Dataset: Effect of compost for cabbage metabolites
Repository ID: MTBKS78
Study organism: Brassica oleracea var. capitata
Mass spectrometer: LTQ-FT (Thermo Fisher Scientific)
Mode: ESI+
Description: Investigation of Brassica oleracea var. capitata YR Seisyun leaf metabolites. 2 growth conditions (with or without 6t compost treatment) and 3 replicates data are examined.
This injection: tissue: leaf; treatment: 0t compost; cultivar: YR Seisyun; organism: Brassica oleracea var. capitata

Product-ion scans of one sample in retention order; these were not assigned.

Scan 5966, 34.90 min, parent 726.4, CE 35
strong (>30%): 613.6 627.5
medium (5-30%): 241.2 311.2 317.2 333.0 400.4 429.1 431.2 448.3 465.0 470.1 501.0 502.7 553.2 568.5 608.4 609.3 639.0 645.6 646.7 682.0 685.4 689.3 707.0 708.4
weak (<5%): 461.3 643.8

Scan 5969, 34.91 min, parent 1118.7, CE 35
strong (>30%): 705.4 818.0 956.1 958.5 1015.7 1082.8
medium (5-30%): 518.5 665.9 673.7 825.4 938.5 971.6

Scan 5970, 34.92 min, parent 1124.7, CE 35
strong (>30%): 1065.7 1066.6
medium (5-30%): 994.6 995.7 1105.7 1106.7
weak (<5%): 863.6 1037.7 1038.6 1095.6

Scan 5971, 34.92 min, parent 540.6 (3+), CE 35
strong (>30%): 213.4 276.1 442.5 466.9 467.5 522.2 523.0 737.1 881.6
medium (5-30%): 228.9 284.1 299.0 317.5 329.0 341.1 354.4 361.6 378.1 395.2 396.2 421.4 423.6 452.4 463.3 485.2 505.1 512.9 801.7

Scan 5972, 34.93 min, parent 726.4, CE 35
strong (>30%): 563.9 609.1 613.5 626.9 627.6 645.8 685.5 707.4 708.4
medium (5-30%): 267.1 393.2 442.5 444.8 472.5 487.3 514.3 608.2 609.9 612.2 614.4 628.4 647.1 654.5 659.9 667.5 682.2 689.3 703.0

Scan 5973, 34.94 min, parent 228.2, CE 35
strong (>30%): 175.2 193.2 210.3 211.3
medium (5-30%): 109.1
weak (<5%): 95.2 97.1 151.1

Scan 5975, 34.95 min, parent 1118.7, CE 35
strong (>30%): 341.2 495.4 571.5 621.2 699.9 827.5 863.2 956.4 1100.1
medium (5-30%): 337.4 339.3 758.1

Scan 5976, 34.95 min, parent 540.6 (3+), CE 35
strong (>30%): 272.2 375.2 410.1 418.3 482.9 494.2 508.4 509.4 736.7
medium (5-30%): 204.3 275.4 284.0 327.3 413.3 467.3 468.5 480.1 506.8 519.9 522.1 524.2 527.5 588.3 809.6

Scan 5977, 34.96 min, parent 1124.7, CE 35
strong (>30%): 1065.7 1066.7
medium (5-30%): 994.6 995.8 1105.6 1106.7
weak (<5%): 1038.8 1095.7 1096.8

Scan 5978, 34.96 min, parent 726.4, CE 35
strong (>30%): 454.5 486.9 609.2 613.4 614.5 627.5 708.5
medium (5-30%): 301.2 333.3 385.0 414.0 457.7 469.4 534.4 536.2 550.3 592.1 608.4 639.4 646.3 665.6 672.1 674.9 680.5 702.6 707.6 709.6 710.3

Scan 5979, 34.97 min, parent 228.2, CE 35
strong (>30%): 175.1 193.1 210.2 211.2
weak (<5%): 95.2 97.1 109.1 147.2 151.2

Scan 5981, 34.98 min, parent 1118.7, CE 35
strong (>30%): 595.2 682.3 1019.2 1082.5
medium (5-30%): 901.5 925.5 937.7 956.6 974.5 985.9 987.9 989.4

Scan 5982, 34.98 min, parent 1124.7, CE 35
strong (>30%): 1065.7 1066.7
medium (5-30%): 994.6 995.6 1105.8 1106.8
weak (<5%): 1038.7 1096.7

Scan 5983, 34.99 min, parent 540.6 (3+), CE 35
strong (>30%): 227.3 266.3 273.6 379.1 440.2 449.8 496.7 499.9 506.5 522.2 523.1 556.3 745.2
medium (5-30%): 212.5 229.9 327.0 342.3 443.2 448.5 466.5 471.9 474.2 498.1 511.2 736.0

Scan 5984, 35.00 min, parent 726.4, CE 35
strong (>30%): 563.4 609.3 613.4 626.9 627.6 667.2 685.5 703.0 707.1 708.2
medium (5-30%): 274.3 275.3 359.8 371.1 372.2 380.9 413.4 499.4 503.9 527.3 528.3 605.8 608.2 614.3 628.3 639.8 688.9 709.4

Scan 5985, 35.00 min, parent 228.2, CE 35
strong (>30%): 175.1 193.2 210.2 211.2
medium (5-30%): 109.2 151.1
weak (<5%): 95.2 97.2

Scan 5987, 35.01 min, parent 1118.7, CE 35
strong (>30%): 834.3 881.3 1075.0
medium (5-30%): 339.3 483.8 526.2 585.4 634.5 667.5 691.7 705.4 794.6 827.0 956.6 987.1 1008.8 1100.5
weak (<5%): 354.9

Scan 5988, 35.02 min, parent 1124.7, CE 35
strong (>30%): 1065.6 1066.6
medium (5-30%): 995.5 1105.6 1106.6
weak (<5%): 994.6 1038.7 1096.6

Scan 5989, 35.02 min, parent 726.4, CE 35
strong (>30%): 608.7 609.4 613.2 627.5 685.3 707.4
medium (5-30%): 265.0 293.5 333.1 384.2 461.2 479.5 489.9 502.3 581.0 603.3 610.8 614.4 633.4 648.5 653.2 656.7 659.6 666.4 697.2 702.7 703.3 710.1

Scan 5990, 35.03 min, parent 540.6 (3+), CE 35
strong (>30%): 265.1 331.6 356.1 375.0 378.0 522.3 523.2 736.4
medium (5-30%): 171.9 189.5 268.5 305.2 329.7 335.0 385.6 395.4 426.3 429.3 442.1 459.1 466.6 472.0 483.0 485.7 494.4 497.0 508.4 940.1

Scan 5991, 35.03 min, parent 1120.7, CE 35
strong (>30%): 638.4 674.0 836.2 879.5 890.0 964.6 990.1 1007.5 1084.2 1093.8
medium (5-30%): 486.8 529.1 654.4 738.4 758.0 810.1 854.4 868.6 881.8 889.2 913.0 958.5 994.8 1010.8 1062.5 1077.8 1092.6 1102.4

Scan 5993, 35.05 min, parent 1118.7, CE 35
strong (>30%): 674.3 884.4 956.3 1008.3 1101.1
medium (5-30%): 602.7 671.2 794.3 877.9 971.3 1004.6 1082.5 1099.9

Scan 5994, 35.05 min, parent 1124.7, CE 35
strong (>30%): 1065.7 1066.6
medium (5-30%): 994.6 995.5 1105.6 1106.6
weak (<5%): 1038.7 1095.6 1096.5

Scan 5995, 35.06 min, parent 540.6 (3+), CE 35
strong (>30%): 167.3 485.4 488.5 519.7 523.5 792.9
medium (5-30%): 221.0 223.3 249.3 270.9 327.0 367.6 370.1 379.6 407.7 411.9 472.1 483.1 496.9 521.9 522.6 524.7 531.2 570.9 736.6

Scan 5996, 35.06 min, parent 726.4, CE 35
strong (>30%): 608.3 609.2 613.5 627.3 685.3 707.3 708.3
medium (5-30%): 211.4 297.5 333.1 365.0 399.6 441.7 443.2 445.3 459.5 463.3 491.5 538.4 540.6 550.1 555.6 602.8 610.7 614.4 628.5 663.6 668.3

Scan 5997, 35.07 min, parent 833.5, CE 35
strong (>30%): 810.0 815.4
medium (5-30%): 267.2 312.3 388.6 422.1 498.5 573.4 589.9 653.1 680.3 689.1 693.4 717.3 718.5 735.9 745.9 749.9 750.8 751.9 758.7 759.4 775.3 797.3 808.2 812.1 814.8 819.0

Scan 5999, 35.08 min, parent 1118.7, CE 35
strong (>30%): 698.6 794.1 822.4 897.1 956.4 972.0 980.5 1034.2 1072.5
medium (5-30%): 712.5 794.9 809.8 938.7 1043.4 1082.7 1100.9

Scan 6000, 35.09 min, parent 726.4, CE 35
strong (>30%): 609.2 613.3 627.3
medium (5-30%): 332.9 413.3 443.4 475.6 491.2 502.3 525.3 564.7 640.4 657.6 681.8 685.5 707.4 708.1 711.3
weak (<5%): 291.3 326.7 331.4 343.1 367.2 492.4 527.3 562.0 607.5 628.8

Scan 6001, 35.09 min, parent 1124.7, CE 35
strong (>30%): 1065.7 1066.7
medium (5-30%): 995.6 1105.6 1106.6
weak (<5%): 994.6 1038.7 1096.6

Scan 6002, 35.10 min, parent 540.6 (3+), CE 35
strong (>30%): 170.2 281.3 284.4 327.3 361.3 379.1 458.3 476.6 477.8 492.5 497.5 504.0 518.8 522.5 523.3 736.3
medium (5-30%): 291.2 314.4 343.0 378.3 448.6 449.7 465.9 472.0 509.7 521.7 527.6 626.8

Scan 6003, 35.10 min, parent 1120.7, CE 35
strong (>30%): 1007.6 1042.0 1093.9
medium (5-30%): 412.4 548.3 651.3 653.8 655.5 663.9 690.2 741.9 765.6 796.6 797.4 836.2 857.9 879.5 889.9 948.7 958.7 962.4 964.6 976.4 987.6 990.1 994.8 1002.6 1010.7

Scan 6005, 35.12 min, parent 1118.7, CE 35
strong (>30%): 511.1 609.6 635.1 827.3 908.8 956.4 989.4 1068.5 1100.5
medium (5-30%): 363.1 665.5 745.3 800.7 806.5 892.2 902.5 1082.4 1086.5

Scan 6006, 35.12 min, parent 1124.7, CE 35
strong (>30%): 1065.7 1066.6
medium (5-30%): 994.6 995.6 1105.7 1106.6
weak (<5%): 1038.7 1095.6 1096.7

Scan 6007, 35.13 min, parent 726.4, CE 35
strong (>30%): 333.2 501.3 604.2 608.9 609.5 613.4 627.3 628.4 644.8 685.5 687.7 707.3 708.2
medium (5-30%): 289.4 293.6 357.3 444.7 468.4 481.3 537.1 564.6 596.0 614.4 632.6 658.3 667.0 689.6 690.3

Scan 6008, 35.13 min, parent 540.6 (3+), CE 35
strong (>30%): 533.3 736.5
medium (5-30%): 251.1 252.2 289.4 298.2 302.3 360.0 376.4 421.1 447.3 451.2 471.4 497.7 509.6 513.4 523.1 523.8 578.2 915.4
weak (<5%): 440.9 476.4

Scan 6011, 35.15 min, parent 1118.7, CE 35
strong (>30%): 631.2 666.2 673.8 762.3 941.6 956.5
medium (5-30%): 503.2 745.5 763.6 788.6 836.6

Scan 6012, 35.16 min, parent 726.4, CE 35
strong (>30%): 596.9 609.3 613.3 627.5 685.4
medium (5-30%): 225.0 275.5 293.1 315.3 321.3 372.4 490.2 567.5 571.3 594.5 612.2 614.3 628.3 653.0 654.4 665.2 683.4 687.8 700.2 703.1 707.5 708.2 710.9

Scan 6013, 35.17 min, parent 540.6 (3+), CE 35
strong (>30%): 736.3 736.9
medium (5-30%): 404.7 491.5 497.9 509.9 525.5 582.9 680.0
weak (<5%): 506.0 626.2

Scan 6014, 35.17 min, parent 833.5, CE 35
strong (>30%): 573.3 695.1 759.5 809.5 815.3
medium (5-30%): 388.1 409.9 505.4 602.3 637.6 643.4 660.4 670.8 693.5 723.6 734.7 751.1 780.5 793.0 794.0 800.6 801.8 808.4 810.7 814.2 816.8 819.1 824.6

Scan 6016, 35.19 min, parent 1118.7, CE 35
strong (>30%): 339.5 794.6 808.7 861.4 874.5 956.0
medium (5-30%): 430.8 698.2 1031.5 1100.4

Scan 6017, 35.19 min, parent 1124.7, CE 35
strong (>30%): 1065.7 1066.6
medium (5-30%): 995.6 1105.7 1106.7
weak (<5%): 994.6 1038.6 1096.7

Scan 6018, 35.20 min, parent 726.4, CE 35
strong (>30%): 609.4 613.4 627.3 708.4
medium (5-30%): 343.4 353.1 372.3 412.5 445.1 459.5 486.3 528.4 563.6 581.1 585.1 596.7 603.1 608.3 632.5 639.2 667.2 671.1 682.4 683.8 685.5 702.7 703.3 707.3

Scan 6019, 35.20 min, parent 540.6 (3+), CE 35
strong (>30%): 345.3 359.1 378.2 404.3 481.0 482.4 483.1 508.3 513.4 522.3 523.4 688.3 736.2
medium (5-30%): 210.1 294.3 310.1 332.3 354.0 369.4 417.5 421.2 429.0 454.6 477.1 485.3 509.0 512.2 784.7

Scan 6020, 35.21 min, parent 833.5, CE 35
strong (>30%): 573.3 750.5 797.1 809.9
medium (5-30%): 239.4 400.3 449.1 505.3 510.4 516.1 519.4 555.4 608.9 642.6 647.4 653.7 717.8 721.6 735.3 769.8 773.6 781.2 794.6 800.8 802.3 809.0 810.7 815.2

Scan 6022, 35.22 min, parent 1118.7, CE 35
strong (>30%): 485.4 500.7 745.7 956.3 1015.7
medium (5-30%): 647.5 649.2

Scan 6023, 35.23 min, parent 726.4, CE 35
strong (>30%): 613.3 627.4 685.4 707.4
medium (5-30%): 217.2 333.0 387.5 413.4 429.9 448.0 481.2 485.6 534.1 539.2 543.2 563.3 584.5 585.5 608.5 609.3 614.3 628.3 630.4 634.0 651.8 660.5 684.7 708.4

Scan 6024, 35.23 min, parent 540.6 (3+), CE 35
strong (>30%): 327.4 366.4 378.1 408.2 413.2 466.0 467.6 477.0 484.6 486.8 496.3 512.2 522.5 523.4
medium (5-30%): 183.0 234.1 326.4 331.7 343.3 359.2 394.5 441.4 450.2 488.2 1065.8

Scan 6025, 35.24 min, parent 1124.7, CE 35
strong (>30%): 1065.6 1066.6
medium (5-30%): 994.5 995.6 1105.6 1106.6
weak (<5%): 1038.6 1096.7

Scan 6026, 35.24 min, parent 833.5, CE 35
strong (>30%): 573.5 809.7 810.6
medium (5-30%): 316.9 416.1 476.0 516.3 560.1 583.5 607.7 651.4 652.0 653.4 655.0 671.5 672.4 682.3 687.1 688.9 693.5 698.1 727.1 743.6 746.3 759.7 801.8 808.6 815.3

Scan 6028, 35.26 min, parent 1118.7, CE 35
strong (>30%): 745.8 746.5 1018.4 1054.2 1100.7 1118.9
medium (5-30%): 687.1 793.9 862.3 1016.3

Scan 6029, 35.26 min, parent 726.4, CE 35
strong (>30%): 608.4 609.3 613.4 627.7 708.4
medium (5-30%): 275.6 291.7 333.0 337.8 341.0 351.4 372.7 464.3 514.3 530.3 541.1 563.4 590.4 596.3 614.5 628.6 639.6 646.7 673.3 680.1 685.5 690.5 707.3
